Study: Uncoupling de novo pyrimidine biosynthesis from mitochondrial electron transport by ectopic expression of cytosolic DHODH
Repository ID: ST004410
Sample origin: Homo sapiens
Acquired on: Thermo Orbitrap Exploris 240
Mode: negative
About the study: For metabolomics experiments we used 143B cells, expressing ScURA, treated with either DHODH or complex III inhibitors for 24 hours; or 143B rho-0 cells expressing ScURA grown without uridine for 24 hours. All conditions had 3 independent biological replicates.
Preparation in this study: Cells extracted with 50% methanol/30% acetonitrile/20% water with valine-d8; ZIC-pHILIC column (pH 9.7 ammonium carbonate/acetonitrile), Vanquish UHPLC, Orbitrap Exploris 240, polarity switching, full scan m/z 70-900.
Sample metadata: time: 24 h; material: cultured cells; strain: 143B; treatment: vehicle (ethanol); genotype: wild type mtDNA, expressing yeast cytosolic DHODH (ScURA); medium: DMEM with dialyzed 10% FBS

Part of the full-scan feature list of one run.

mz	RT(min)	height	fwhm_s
174.957	6.87	1.3e6	6
297.244	6.87	5.3e5	20
116.035	6.87	2.1e5	16
129.019	6.87	1.8e5	25
187.061	6.87	1.6e5	11
306.077	6.87	1.6e5	5
103.999	6.87	1.2e5	10
245.114	6.87	1.2e5	5
237.124	6.88	1.2e6	7
163.840	6.88	1.2e6	4
131.046	6.88	9.0e5	5
165.837	6.88	7.9e5	7
347.102	6.88	7.5e5	6
166.835	6.88	7.0e5	3
164.838	6.88	4.7e5	3
202.083	6.88	4.3e5	9
418.112	6.88	3.9e5	6
132.946	6.88	3.6e5	4
166.837	6.88	3.5e5	4
169.098	6.88	3.1e5	5
218.078	6.88	2.9e5	4
188.093	6.88	2.8e5	3
420.109	6.88	2.8e5	4
320.092	6.88	2.6e5	5
168.832	6.88	2.6e5	5
242.103	6.88	2.4e5	7
383.114	6.88	2.2e5	4
96.922	6.88	2.0e5	4
174.947	6.88	1.9e5	4
306.013	6.88	1.7e5	4
215.092	6.88	1.7e5	5
103.040	6.88	1.3e5	15
208.935	6.90	1.4e6	4
134.895	6.90	1.3e6	4
128.035	6.90	6.8e5	19
281.249	6.90	6.6e5	19
210.932	6.90	6.2e5	4
344.075	6.90	5.3e5	7
328.169	6.90	5.2e5	4
136.892	6.90	5.0e5	5
290.088	6.90	4.7e5	7
171.139	6.90	4.5e5	7
143.071	6.90	3.7e5	27
167.834	6.90	3.6e5	4
187.098	6.90	2.8e5	30
152.884	6.90	1.7e5	7
99.009	6.90	1.6e5	8
328.062	6.90	1.5e5	6
99.045	6.90	1.5e5	11
144.030	6.90	1.4e5	7
227.202	6.91	9.3e5	32
199.170	6.91	8.1e5	47
60.989	6.91	3.6e5	4
199.098	6.91	2.2e5	8
121.029	6.91	2.2e5	43
346.072	6.91	1.9e5	7
221.082	6.91	1.8e5	19
201.077	6.91	1.8e5	7
116.072	6.91	1.4e5	6
201.113	6.91	1.3e5	14
253.217	6.93	9.2e5	44
171.103	6.93	7.5e5	40
185.118	6.93	5.3e5	26
348.086	6.93	5.1e5	6
199.134	6.93	3.7e5	36
63.809	6.93	2.0e5	14
366.057	6.94	4.7e5	8
305.045	6.94	2.9e5	22
173.082	6.94	2.4e5	19
326.065	6.94	2.4e5	9
76.970	6.94	2.4e5	8
102.020	6.94	2.0e5	18
102.056	6.94	1.8e5	6
217.033	6.94	1.7e5	5
269.212	6.96	1.4e6	31
115.040	6.96	6.0e5	49
255.242	6.96	4.0e5	9
271.228	6.96	3.7e5	35
157.123	6.96	3.1e5	38
368.054	6.96	2.2e5	7
283.192	6.96	2.0e5	14
241.217	6.98	5.5e5	25
285.271	6.98	3.9e5	27
430.993	6.98	1.8e5	17
213.150	6.99	3.5e5	23
213.186	6.99	2.7e5	19
293.176	6.99	1.8e5	10
269.249	7.01	4.8e5	17
202.072	7.01	4.0e5	15
217.037	7.01	3.8e5	6
185.155	7.01	2.8e5	17
60.980	7.01	2.1e5	21
241.181	7.01	2.0e5	16
331.000	7.01	1.6e5	9
173.118	7.01	1.5e5	13
275.054	7.02	1.0e6	15
129.056	7.02	5.3e5	77
277.051	7.02	3.4e5	12
403.555	7.05	9.6e5	7
808.118	7.05	3.8e5	13
228.205	7.05	1.8e5	23
298.247	7.05	1.3e5	25
166.054	7.07	1.1e6	42
254.698	7.07	3.4e5	7
532.107	7.07	2.7e5	9
98.967	7.08	1.4e6	10
257.240	7.08	8.2e5	44
60.986	7.08	6.8e5	15
231.099	7.08	5.4e5	11
255.224	7.08	4.1e5	10
184.961	7.08	2.9e5	60
178.007	7.08	2.8e5	9
131.071	7.08	2.0e5	33
165.041	7.10	3.0e5	20
176.010	7.12	6.4e5	8
200.054	7.12	5.2e5	19
212.054	7.12	3.8e5	20
170.997	7.12	2.6e5	46
254.221	7.12	2.5e5	22
157.051	7.12	1.6e5	7
185.082	7.13	3.0e5	14
418.111	7.13	1.6e5	9
256.233	7.13	1.1e5	9
74.025	7.15	1.3e6	12
219.034	7.15	3.0e5	10
171.066	7.15	2.5e5	48
414.082	7.15	2.4e5	4
281.073	7.15	2.2e5	8
293.029	7.15	2.0e5	4
61.004	7.15	1.9e5	14
63.808	7.15	1.6e5	8
412.086	7.16	6.2e5	6
329.139	7.16	5.7e5	6
270.216	7.16	2.5e5	18
293.176	7.16	2.3e5	23
227.165	7.16	1.8e5	23
293.010	7.16	1.7e5	10
61.000	7.18	5.7e5	4
265.047	7.18	2.4e5	7
99.009	7.18	1.6e5	17
306.100	7.19	2.8e5	8
516.193	7.19	1.9e5	9
74.529	7.19	1.2e5	7
292.072	7.21	1.5e6	11
278.981	7.21	5.1e5	6
294.069	7.21	5.0e5	7
347.074	7.21	2.5e5	7
63.808	7.21	1.8e5	14
304.071	7.22	5.1e5	8
312.047	7.22	3.2e5	12
346.127	7.22	2.4e5	9
299.112	7.22	2.3e5	7
381.109	7.24	7.6e5	7
430.156	7.24	2.7e5	9
256.096	7.26	9.6e5	11
197.022	7.26	6.8e5	11
300.119	7.26	5.0e5	12
226.864	7.26	4.8e5	23
239.140	7.26	3.9e5	39
103.999	7.26	2.9e5	21
577.199	7.26	2.0e5	8
226.049	7.26	1.4e5	4
165.019	7.27	5.2e5	16
354.072	7.27	2.1e5	10
126.003	7.27	1.7e5	7
89.043	7.27	1.7e5	12
428.108	7.27	1.5e5	7
218.033	7.29	5.7e5	7
418.148	7.29	2.5e5	6
282.252	7.29	1.4e5	11
436.158	7.30	1.5e6	9
242.080	7.30	1.4e6	14
328.117	7.30	1.0e6	10
316.117	7.30	6.6e5	8
157.087	7.30	4.8e5	36
255.224	7.30	2.7e5	9
169.098	7.30	2.4e5	19
166.994	7.30	1.8e5	13
78.959	7.32	2.7e5	10
143.108	7.32	1.9e5	15
238.128	7.32	1.8e5	19
157.051	7.32	1.3e5	7
387.164	7.33	6.1e5	6
366.108	7.33	6.1e5	17
85.030	7.33	5.0e5	21
149.046	7.33	3.5e5	10
548.172	7.33	2.2e5	9
271.102	7.33	2.1e5	9
432.059	7.33	2.1e5	8
90.028	7.33	2.0e5	8
213.186	7.33	2.0e5	10
638.204	7.33	1.9e5	6
161.046	7.35	1.1e6	16
73.030	7.35	6.4e5	28
349.161	7.35	3.8e5	9
401.075	7.35	2.7e5	9
129.019	7.35	2.2e5	16
173.082	7.35	2.0e5	9
418.191	7.35	2.0e5	9
383.099	7.35	1.4e5	8
310.126	7.36	1.3e6	7
60.986	7.36	6.0e5	6
390.143	7.36	3.0e5	14
143.035	7.38	1.1e6	13
119.035	7.38	9.0e5	15
188.068	7.38	5.0e5	11
130.062	7.38	4.7e5	10
196.054	7.38	4.1e5	13
307.115	7.38	3.3e5	15
268.104	7.38	2.5e5	4
61.006	7.38	1.1e5	6
242.052	7.39	1.5e6	23
547.168	7.39	6.8e5	11
76.970	7.39	3.1e5	24
60.981	7.39	2.8e5	17
103.999	7.39	2.7e5	13
72.993	7.39	2.6e5	68
381.101	7.39	2.3e5	7
546.172	7.39	2.2e5	10
377.001	7.39	1.6e5	10
275.054	7.39	1.3e5	6
282.065	7.41	3.7e5	13
95.014	7.41	3.0e5	14
141.017	7.41	2.5e5	7
261.038	7.41	2.1e5	8
752.133	7.41	1.3e5	7
277.033	7.43	7.5e5	7
417.187	7.43	6.4e5	19
842.165	7.43	5.6e5	10
153.017	7.43	2.4e5	7
347.074	7.43	2.2e5	5
256.233	7.43	1.0e5	6
174.957	7.44	9.1e5	23
61.000	7.44	8.7e5	7
116.929	7.44	3.4e5	6
241.012	7.44	3.1e5	7
83.014	7.44	2.5e5	18
281.161	7.44	1.8e5	6
255.224	7.46	2.9e5	78
288.076	7.46	2.7e5	6
508.121	7.46	2.5e5	6
249.109	7.46	1.9e5	8
187.098	7.46	1.9e5	14
205.160	7.46	1.6e5	19
63.808	7.46	1.5e5	5
309.109	7.47	4.2e5	6
239.065	7.47	3.4e5	6
199.098	7.47	2.6e5	18
130.051	7.47	1.6e5	9
75.009	7.49	1.3e6	60
496.109	7.49	6.3e5	5
457.167	7.49	5.1e5	11
87.045	7.49	2.5e5	43
403.102	7.49	1.9e5	6
283.192	7.49	1.7e5	6
228.205	7.49	1.6e5	15
169.123	7.50	1.5e5	6
311.169	7.50	1.4e5	13
481.164	7.52	6.4e5	6
402.164	7.52	3.4e5	14
326.123	7.52	2.1e5	8
254.221	7.52	1.8e5	16
169.087	7.52	1.7e5	18
127.051	7.53	1.4e6	4
356.149	7.53	5.6e5	13
185.118	7.53	4.1e5	46
524.200	7.53	2.0e5	4
329.087	7.55	3.6e5	6
237.134	7.55	3.4e5	33
329.062	7.55	2.7e5	24
243.039	7.55	1.6e5	6
167.044	7.56	6.6e5	19
249.055	7.56	2.6e5	8
115.076	7.56	2.2e5	28
346.055	7.58	1.5e6	10
61.000	7.58	6.5e5	7
493.119	7.59	8.8e5	7
145.059	7.59	7.7e5	7
145.067	7.59	4.2e5	6
145.054	7.59	2.4e5	6
146.059	7.61	9.6e5	10
662.603	7.61	8.6e5	6
830.152	7.61	5.3e5	11
131.071	7.61	3.1e5	25
487.178	7.61	1.7e5	8
495.115	7.63	2.7e5	7
193.035	7.63	2.7e5	11
76.519	7.63	2.6e5	10
73.567	7.64	4.3e5	10
347.058	7.64	2.6e5	12
109.041	7.64	2.6e5	14
349.045	7.64	2.3e5	7
87.045	7.64	1.9e5	6
130.087	7.66	8.1e5	11
95.980	7.66	2.9e5	13
96.977	7.66	2.0e5	14
319.027	7.67	3.6e5	7
228.099	7.67	3.1e5	8
82.030	7.67	2.7e5	43
143.108	7.67	2.0e5	16
213.186	7.67	1.6e5	8
76.970	7.69	5.5e5	13
76.519	7.69	5.5e5	7
288.066	7.69	4.4e5	15
653.140	7.69	2.7e5	14
103.999	7.69	2.0e5	14
91.022	7.70	7.7e5	80
508.065	7.70	3.5e5	13
128.997	7.70	2.5e5	37
308.067	7.70	2.4e5	11
121.041	7.72	9.0e5	13
218.067	7.72	6.9e5	9
328.128	7.72	5.3e5	7
433.103	7.72	4.6e5	7
257.078	7.72	3.2e5	8
635.142	7.73	1.5e6	12
321.088	7.73	7.8e5	15
68.129	7.73	3.5e5	9
270.216	7.73	2.4e5	62
307.074	7.75	1.4e6	15
113.024	7.75	1.9e5	8
161.046	7.77	1.0e6	16
314.097	7.77	1.9e5	10
232.066	7.77	1.7e5	9
98.025	7.78	5.0e5	40
254.078	7.78	3.2e5	10
309.070	7.78	2.3e5	8
796.226	7.80	1.1e6	11
226.865	7.80	5.1e5	8
299.259	7.80	1.5e5	7
361.996	7.81	3.5e5	12
153.036	7.81	3.1e5	12
213.150	7.81	1.9e5	5
144.067	7.83	3.8e5	11
170.046	7.84	1.3e6	11
797.229	7.84	3.4e5	11
302.099	7.86	4.4e5	8
434.087	7.86	3.3e5	8
521.132	7.87	8.0e5	7
100.040	7.87	1.4e5	8
475.111	7.89	4.7e5	7
243.062	7.89	3.6e5	11
281.161	7.89	1.6e5	12
72.993	7.89	1.3e5	6
489.142	7.91	1.2e6	17
147.043	7.91	5.2e5	9
84.009	7.91	3.5e5	10
199.170	7.92	7.1e5	56
168.028	7.92	4.9e5	11
349.018	7.92	4.5e5	7
293.099	7.92	4.0e5	10
397.114	7.92	3.2e5	9
681.212	7.92	2.6e5	17
131.035	7.94	2.5e5	29
129.019	7.94	2.0e5	9
476.165	7.95	9.8e5	7
80.965	7.95	5.6e5	51
498.147	7.95	4.0e5	7
118.993	7.95	2.4e5	13
171.066	7.95	2.0e5	14
185.155	7.97	2.4e5	13
143.108	7.97	1.8e5	7
806.284	7.97	1.6e5	5
167.035	7.98	2.2e5	17
430.993	7.98	1.8e5	10
168.043	8.00	6.3e5	8
146.040	8.00	2.6e5	13
819.261	8.00	2.6e5	10
152.012	8.00	2.3e5	13
695.244	8.01	8.5e5	9
842.297	8.01	5.6e5	9
95.962	8.01	3.3e5	7
218.035	8.01	2.7e5	14
280.036	8.03	1.0e6	10
427.125	8.03	6.1e5	9
365.124	8.03	4.1e5	5
174.035	8.03	3.8e5	7
468.129	8.03	2.2e5	10
112.040	8.03	1.9e5	21
113.024	8.03	1.8e5	20
114.020	8.04	1.2e6	6
878.310	8.04	3.7e5	5
88.004	8.04	3.3e5	19
122.985	8.06	6.0e5	8
287.101	8.06	4.1e5	5
184.961	8.06	2.4e5	23
174.033	8.06	1.2e5	6
548.190	8.08	6.5e5	8
130.051	8.09	1.5e6	12
88.040	8.09	9.1e5	13
328.128	8.09	2.9e5	11
470.167	8.09	1.9e5	5
156.030	8.11	7.4e5	12
226.864	8.11	4.6e5	13
175.038	8.11	3.8e5	9
243.099	8.11	2.2e5	11
343.090	8.12	1.8e5	7
449.107	8.12	1.7e5	8
534.160	8.14	2.1e5	10
281.161	8.14	1.6e5	13
